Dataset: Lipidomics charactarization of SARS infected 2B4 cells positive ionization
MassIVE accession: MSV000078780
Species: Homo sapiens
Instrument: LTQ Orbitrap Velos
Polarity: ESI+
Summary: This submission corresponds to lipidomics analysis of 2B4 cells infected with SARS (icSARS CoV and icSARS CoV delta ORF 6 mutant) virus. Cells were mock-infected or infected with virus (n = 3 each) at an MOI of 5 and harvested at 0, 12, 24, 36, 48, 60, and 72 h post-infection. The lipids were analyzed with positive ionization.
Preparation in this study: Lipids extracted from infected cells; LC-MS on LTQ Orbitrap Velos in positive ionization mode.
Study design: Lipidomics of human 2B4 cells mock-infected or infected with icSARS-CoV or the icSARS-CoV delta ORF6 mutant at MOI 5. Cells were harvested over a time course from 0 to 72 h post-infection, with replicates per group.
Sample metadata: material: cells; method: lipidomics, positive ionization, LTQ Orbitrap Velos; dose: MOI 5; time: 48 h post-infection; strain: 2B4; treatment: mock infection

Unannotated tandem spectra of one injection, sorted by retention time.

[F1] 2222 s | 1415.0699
1356.1838 : 80
892.6653 : 35
891.7095 : 65
890.6833 : 40
723.6708 : 72
722.5822 : 150
721.6034 : 130
720.6918 : 54
709.5797 : 391
708.5806 : 953
707.5900 : 999
706.5685 : 430

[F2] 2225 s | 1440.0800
1381.0718 : 116
917.6781 : 35
916.6432 : 56
891.6677 : 34
890.7604 : 56
748.6730 : 84
747.6851 : 128
746.6426 : 68
735.6161 : 31
734.5946 : 667
733.5996 : 999
732.5804 : 527
722.6021 : 80
721.6158 : 123
720.5544 : 62
708.5877 : 480
707.5809 : 857
706.5641 : 599

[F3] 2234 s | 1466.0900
1407.1206 : 59
917.7510 : 44
916.6654 : 60
760.7333 : 60
748.6056 : 77
747.6692 : 139
746.6531 : 72
734.6310 : 610
733.6395 : 999
732.6293 : 565
706.5751 : 33

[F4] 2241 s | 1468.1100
1409.2218 : 155
948.7893 : 625
947.7075 : 530
778.7158 : 67
765.6140 : 624
764.6579 : 667
750.6887 : 57
749.7656 : 57
748.6508 : 118
747.6342 : 92
736.6648 : 308
735.6359 : 763
734.6392 : 999
733.6251 : 773
732.7101 : 235
706.7006 : 80
704.6278 : 417
703.6189 : 417

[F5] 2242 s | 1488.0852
1429.0782 : 136
967.7446 : 53
965.7200 : 68
939.6675 : 50
796.7058 : 144
784.6768 : 46
783.6821 : 63
782.5938 : 983
781.5439 : 57
780.5867 : 56
770.5919 : 114
756.5713 : 999
755.5443 : 60
746.6232 : 115
732.5684 : 921
720.6379 : 133
707.6415 : 80
706.5304 : 767

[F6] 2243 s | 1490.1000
1431.1593 : 74
941.6803 : 57
915.6473 : 55
784.6267 : 77
783.6959 : 90
782.6845 : 57
772.6113 : 146
758.6011 : 999
757.5823 : 94
756.6172 : 54
746.6010 : 148
734.5634 : 43
733.5602 : 99
732.6016 : 924
708.6271 : 31
707.5467 : 67
706.5671 : 46

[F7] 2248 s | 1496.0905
1437.2041 : 49
947.7573 : 54
915.7089 : 72
790.6045 : 82
778.6260 : 125
765.2391 : 46
764.6093 : 999
746.6107 : 109
732.6066 : 816
706.6599 : 46

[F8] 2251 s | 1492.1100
1433.1874 : 115
943.7273 : 35
942.7047 : 38
916.7039 : 48
915.5811 : 36
774.7203 : 112
773.6687 : 176
772.6877 : 88
760.6135 : 758
759.6013 : 999
758.6020 : 509
748.5626 : 59
747.6152 : 128
746.6625 : 97
734.6111 : 472
733.6072 : 916
732.5983 : 657

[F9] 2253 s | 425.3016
407.2972 : 45
397.3205 : 33
369.2656 : 999
368.2911 : 35
313.1641 : 193
257.1065 : 263
243.1005 : 33
233.1958 : 59
204.1047 : 40
203.1241 : 356
175.1409 : 84

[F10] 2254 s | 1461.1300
941.6857 : 999
915.6995 : 57
772.6279 : 100
759.2928 : 34
758.6238 : 696
755.6760 : 40
754.6830 : 31
732.5953 : 57
729.7053 : 79
728.5674 : 33
703.6173 : 496

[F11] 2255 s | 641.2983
624.1934 : 999
585.3500 : 160
584.3499 : 367
583.3229 : 41
528.2810 : 39
339.9686 : 209
267.2123 : 657
249.1873 : 36

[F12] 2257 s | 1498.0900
1439.2153 : 121
949.6852 : 50
916.7002 : 79
792.6914 : 69
791.7021 : 61
780.6552 : 76
779.5934 : 114
778.6637 : 60
766.6089 : 900
765.6091 : 999
764.5891 : 497
748.7252 : 67
747.6517 : 110
746.6826 : 122
734.6084 : 461
733.6099 : 791
732.5936 : 667
706.6595 : 53

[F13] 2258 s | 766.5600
707.5441 : 30
625.5345 : 212
526.3207 : 36
525.3177 : 43
186.0005 : 56
184.9985 : 157
184.0104 : 999

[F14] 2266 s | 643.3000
626.2199 : 999
624.6573 : 33
341.9699 : 88
340.9671 : 33
269.2277 : 140
268.2224 : 133
267.2914 : 356

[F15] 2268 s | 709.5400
625.3768 : 49
186.9735 : 58
185.9961 : 357
184.9989 : 443
184.0060 : 999

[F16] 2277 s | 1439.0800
1380.1049 : 106
916.6246 : 72
915.6488 : 47
890.6211 : 64
889.6534 : 48
747.5985 : 152
746.6080 : 113
733.5765 : 999
732.5828 : 954
721.6595 : 129
720.6665 : 106
707.5513 : 836
706.5671 : 874

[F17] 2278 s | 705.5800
687.7054 : 171
186.0808 : 129
185.0358 : 319
184.0546 : 999

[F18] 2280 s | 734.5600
186.0099 : 126
185.0400 : 290
184.0548 : 999

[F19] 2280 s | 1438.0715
1379.0957 : 51
915.6475 : 63
889.7228 : 40
746.6739 : 128
733.4958 : 36
732.5791 : 999
720.5823 : 144
706.5607 : 935

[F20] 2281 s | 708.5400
186.0064 : 136
185.0297 : 329
184.0326 : 999

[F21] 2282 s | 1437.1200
917.7087 : 811
916.7504 : 751
915.6970 : 379
759.6147 : 138
747.6914 : 64
746.6790 : 75
735.3741 : 54
734.6420 : 533
733.6034 : 999
732.6138 : 492
731.6370 : 77
718.6942 : 60
707.7036 : 55
705.6544 : 541
704.6012 : 710
703.6685 : 311
679.6860 : 114
678.6555 : 115

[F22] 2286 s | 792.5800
651.5854 : 115
607.6090 : 228
606.5958 : 39
605.6367 : 34
184.9558 : 98
184.0257 : 999

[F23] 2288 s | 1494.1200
1435.2059 : 123
917.7844 : 61
775.7406 : 106
774.6414 : 125
773.7036 : 82
762.6749 : 274
761.6302 : 735
760.6375 : 999
759.6282 : 703
758.6097 : 225
749.6379 : 79
748.7573 : 108
747.6288 : 65
736.5948 : 231
735.6221 : 480
734.6261 : 745
733.6148 : 763
732.6449 : 273

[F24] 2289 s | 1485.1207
965.6636 : 999
796.7228 : 73
783.6257 : 31
782.5927 : 787
753.6094 : 43
752.5947 : 47
733.5836 : 39
732.5979 : 41
717.6988 : 33
703.6072 : 493
702.6777 : 30

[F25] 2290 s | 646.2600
638.2783 : 134
637.2573 : 445
629.4896 : 870
628.5199 : 999
627.6572 : 134
611.2145 : 321
590.5758 : 235
589.5653 : 469
525.5313 : 108
504.6874 : 100
364.2854 : 202
336.2386 : 185
311.3058 : 93
283.2414 : 125
281.2773 : 322
270.2409 : 98
267.3142 : 115
184.1260 : 151

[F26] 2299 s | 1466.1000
1407.0658 : 54
917.6606 : 36
916.7422 : 46
760.6539 : 31
759.6603 : 53
748.5806 : 74
747.6433 : 124
746.6110 : 78
734.5985 : 538
733.5942 : 999
732.5923 : 614
707.6568 : 38
706.6401 : 37

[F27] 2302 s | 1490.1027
1431.0902 : 68
941.7411 : 56
915.6372 : 65
783.6317 : 53
772.5980 : 133
758.5762 : 999
746.5939 : 159
732.5861 : 958
707.7044 : 37

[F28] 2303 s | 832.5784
773.5539 : 235
772.5645 : 334
649.5488 : 40
648.6882 : 45
184.0207 : 999

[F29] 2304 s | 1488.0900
1429.1383 : 42
967.7385 : 32
966.7096 : 51
965.6622 : 60
889.6620 : 35
796.7064 : 143
783.6771 : 49
782.5979 : 999
758.6173 : 39
756.5782 : 66
732.6843 : 53
720.6886 : 113
706.5564 : 783
705.6069 : 31

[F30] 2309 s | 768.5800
627.5635 : 188
186.0087 : 95
185.0011 : 250
184.0099 : 999

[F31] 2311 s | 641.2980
624.2433 : 999
339.9984 : 192
267.2257 : 643

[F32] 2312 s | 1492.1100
1433.1814 : 118
943.7777 : 65
942.7086 : 52
916.6914 : 37
915.7633 : 35
774.5875 : 76
773.7283 : 165
772.6534 : 81
760.6141 : 617
759.6063 : 999
758.6034 : 541
748.6161 : 69
747.6379 : 142
746.6039 : 76
734.6029 : 433
733.5977 : 916
732.5974 : 599

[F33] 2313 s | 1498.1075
1439.0355 : 61
949.7202 : 31
915.7250 : 75
792.7340 : 66
780.7191 : 106
766.5966 : 999
765.6638 : 33
758.5643 : 35
746.6718 : 86
740.6909 : 31
733.6226 : 37
732.5985 : 471
716.6166 : 50
706.6343 : 31

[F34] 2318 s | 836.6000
651.5768 : 235
185.9957 : 42
185.0084 : 190
184.0252 : 999

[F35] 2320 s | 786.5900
743.4668 : 176
727.5144 : 41
645.5128 : 159
185.9767 : 135
184.9779 : 273
184.0044 : 999

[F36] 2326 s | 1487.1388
967.7006 : 64
966.7001 : 47
965.6831 : 835
796.6115 : 77
784.6117 : 33
783.5914 : 53
782.6102 : 999
705.6301 : 542
704.6746 : 32

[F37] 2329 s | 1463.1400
941.6857 : 980
772.6952 : 95
759.6719 : 43
758.5981 : 999
719.6132 : 37
705.6147 : 575

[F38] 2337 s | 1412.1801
890.6747 : 417
889.7057 : 523
888.6886 : 166
720.6042 : 44
707.6022 : 555
706.6118 : 999
705.6387 : 483

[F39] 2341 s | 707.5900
689.6522 : 62
186.0285 : 108
185.0350 : 277
184.0284 : 999

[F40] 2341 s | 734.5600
350.2247 : 37
186.0103 : 128
185.0084 : 306
184.0307 : 999

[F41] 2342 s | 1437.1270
915.6552 : 962
746.6332 : 89
732.5833 : 999
719.6279 : 38
705.6085 : 630

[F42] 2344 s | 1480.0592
1421.1550 : 83
774.6970 : 90
773.7170 : 164
772.7677 : 74
761.6925 : 81
760.6462 : 697
759.6007 : 896
758.6951 : 693
748.7438 : 217
747.5986 : 196
746.6921 : 176
735.7346 : 138
734.6442 : 142
733.5538 : 239
732.6942 : 99
722.6988 : 363
721.6711 : 999
720.6997 : 521

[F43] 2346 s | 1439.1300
1380.2194 : 49
917.7002 : 591
916.6981 : 771
915.6899 : 325
748.6717 : 48
747.7203 : 109
746.6465 : 48
734.6089 : 545
733.6080 : 999
732.6162 : 611
721.5860 : 39
720.7494 : 76
707.6150 : 487
706.6358 : 706
705.6335 : 332

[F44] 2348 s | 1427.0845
906.7725 : 522
905.8625 : 299
904.8378 : 559
903.9263 : 692
888.6353 : 258
834.9519 : 45
737.9218 : 113
723.8081 : 126
722.9188 : 794
721.7050 : 999
720.6163 : 558
708.7131 : 499
707.6484 : 455
706.6171 : 559
705.6672 : 274
577.6644 : 163

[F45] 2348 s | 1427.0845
1368.3358 : 57
907.1776 : 44
906.4783 : 71
905.7188 : 722
904.6373 : 856
903.7202 : 418
889.7343 : 83
845.6840 : 73
825.7914 : 86
736.6990 : 56
735.5916 : 53
734.7034 : 63
722.6995 : 557
721.7609 : 859
720.6902 : 999
707.6869 : 368
706.7151 : 605
705.7244 : 175

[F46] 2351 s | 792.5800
651.5500 : 999
650.5758 : 176
649.5681 : 76
607.5785 : 52
184.0171 : 609

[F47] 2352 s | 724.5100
706.5384 : 352
668.4130 : 73
583.5446 : 50
366.2379 : 540
365.2526 : 999
364.2502 : 730
361.2495 : 237
360.2420 : 305
359.2515 : 161

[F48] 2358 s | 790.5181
650.3345 : 40
649.5893 : 999
605.6508 : 139
184.0812 : 177

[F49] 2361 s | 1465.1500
1406.2131 : 63
943.6775 : 678
942.6682 : 748
941.6827 : 304
774.6273 : 51
773.6707 : 85
772.5897 : 53
760.6194 : 573
759.5969 : 999
758.6057 : 615
733.5797 : 202
732.5834 : 220
721.6482 : 32
720.6914 : 59
707.6135 : 400
706.6323 : 596
705.6042 : 315

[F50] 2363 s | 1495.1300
973.7026 : 744
804.6381 : 67
791.2513 : 42
790.5999 : 999
705.6364 : 524

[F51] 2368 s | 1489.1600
967.6918 : 976
966.7145 : 84
798.6083 : 97
784.6412 : 999
783.6518 : 91
719.6674 : 40
706.6271 : 70
705.6263 : 583

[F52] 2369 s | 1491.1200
969.7950 : 362
968.7499 : 545
967.7318 : 275
799.7450 : 97
786.6085 : 392
785.6331 : 736
784.7314 : 372
773.7573 : 161
772.7283 : 118
759.6072 : 981
758.6145 : 964
747.6573 : 131
746.6697 : 95
733.6726 : 811
732.6478 : 999
707.7214 : 260
706.6855 : 357
705.6389 : 215

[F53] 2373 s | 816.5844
675.5577 : 189
631.6173 : 163
550.3484 : 173
506.3586 : 36
183.9955 : 999

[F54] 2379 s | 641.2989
624.3427 : 999
623.5683 : 193
585.4272 : 314
584.4433 : 85
529.3749 : 31
340.0107 : 241
267.2616 : 750
249.2382 : 37

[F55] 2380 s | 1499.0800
1440.1909 : 509
976.6903 : 428
809.6960 : 416
808.7434 : 494
794.6523 : 457
793.7350 : 999
792.6654 : 977
791.6875 : 408
767.6851 : 834
766.6665 : 875
759.6974 : 481
758.7127 : 532
741.6521 : 498
740.6024 : 567
733.7478 : 750
732.5839 : 586
707.5949 : 512
690.6368 : 567

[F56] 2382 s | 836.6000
651.5739 : 579
186.0058 : 39
185.0153 : 212
184.0218 : 999

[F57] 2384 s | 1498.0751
1439.1754 : 154
976.7374 : 245
975.7103 : 344
808.6034 : 679
793.7164 : 236
792.6310 : 999
791.7164 : 879
790.6476 : 313
784.7582 : 214
766.7103 : 719
758.6914 : 473
740.6464 : 477
732.6713 : 388
716.6605 : 211
708.5291 : 208
707.6051 : 442
706.7156 : 504
690.5985 : 349

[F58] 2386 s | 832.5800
773.5493 : 214
772.5508 : 281
649.5193 : 38
648.5805 : 44
647.6206 : 63
633.6796 : 44
183.9934 : 999

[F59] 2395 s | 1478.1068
1419.1646 : 77
941.6953 : 49
929.7668 : 37
903.6486 : 55
772.6122 : 164
760.6259 : 61
758.6035 : 999
746.6163 : 544
734.6010 : 137
732.5873 : 438
720.6166 : 902

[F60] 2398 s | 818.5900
759.5686 : 40
633.6306 : 50
552.3865 : 36
551.3761 : 114
550.3370 : 62
186.0206 : 38
185.0029 : 190
184.0394 : 999

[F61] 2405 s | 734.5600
186.0077 : 113
185.0265 : 275
184.0452 : 999

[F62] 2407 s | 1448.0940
1389.1636 : 76
941.6675 : 90
873.6229 : 44
772.6366 : 155
758.5995 : 999
732.5876 : 74
716.7112 : 86
704.5846 : 107
690.5753 : 864

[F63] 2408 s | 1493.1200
1434.1998 : 64
930.7306 : 63
929.7983 : 48
773.6642 : 59
772.6379 : 44
761.6338 : 173
760.6597 : 217
759.6367 : 89
758.6049 : 40
747.6285 : 999
746.6045 : 947
735.6610 : 46
734.6206 : 76
733.6208 : 73
732.6791 : 46
721.6761 : 31

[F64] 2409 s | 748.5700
730.5591 : 105
390.2786 : 502
388.2603 : 104
364.2603 : 47
359.2386 : 141
186.0080 : 122
185.0097 : 322
184.0345 : 999

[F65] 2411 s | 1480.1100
1421.1942 : 252
790.6469 : 999
773.6827 : 113
761.6783 : 122
760.7103 : 619
759.6470 : 589
758.6475 : 329
748.6208 : 473
747.6462 : 833
746.6384 : 597
734.6040 : 484
733.6035 : 809
732.6350 : 402
722.6044 : 344
721.6352 : 591
720.6716 : 405
704.7109 : 103
690.6565 : 675

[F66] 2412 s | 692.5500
636.4597 : 118
452.3322 : 34
451.2976 : 32
186.0401 : 113
185.0191 : 254
184.0146 : 999

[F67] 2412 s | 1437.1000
1378.0922 : 139
930.7766 : 105
929.7546 : 67
915.6168 : 160
874.7964 : 53
761.7401 : 154
760.6661 : 123
747.6334 : 932
746.6449 : 999
732.6884 : 207
721.6968 : 69
720.5875 : 93
717.6190 : 86
716.5638 : 85
705.6494 : 240
704.6771 : 104
691.6209 : 776
690.6034 : 874

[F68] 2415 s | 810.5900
185.0395 : 130
184.0572 : 999

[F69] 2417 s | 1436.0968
1377.1931 : 56
929.7488 : 84
873.6940 : 48
760.6319 : 127
746.6161 : 999
720.6060 : 74
716.6111 : 77
704.6724 : 125
690.5781 : 861

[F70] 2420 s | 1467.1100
1408.2482 : 90
930.7863 : 67
929.8368 : 41
904.7863 : 53
761.6923 : 141
760.6788 : 164
748.6511 : 32
747.6455 : 999
746.6381 : 973
735.6281 : 148
734.6476 : 172
733.7371 : 48
721.6162 : 910
720.6208 : 915

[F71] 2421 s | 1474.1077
1415.1678 : 69
967.7737 : 74
873.6614 : 32
798.6998 : 156
784.6177 : 999
783.6980 : 42
772.6019 : 41
758.5833 : 243
730.6183 : 35
716.5819 : 227
704.5989 : 87
691.5036 : 32
690.5565 : 760

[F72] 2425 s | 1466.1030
1407.1273 : 60
929.6899 : 59
903.7073 : 52
760.6458 : 159
759.6924 : 34
747.7196 : 47
746.6349 : 999
734.6238 : 152
733.7052 : 71
732.6473 : 36
720.6200 : 851
707.6470 : 32
706.6804 : 35

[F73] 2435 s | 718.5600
577.5493 : 154
185.9969 : 31
185.0099 : 105
184.0249 : 999

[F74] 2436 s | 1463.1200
1404.2990 : 204
956.7275 : 87
941.7349 : 203
929.7874 : 118
773.6472 : 353
772.7296 : 469
761.6361 : 169
760.6215 : 165
758.7249 : 218
747.6504 : 999
746.7137 : 979
731.6820 : 177
730.6617 : 121
717.6393 : 828
716.6390 : 907
705.6437 : 157
691.6117 : 309
690.6640 : 304
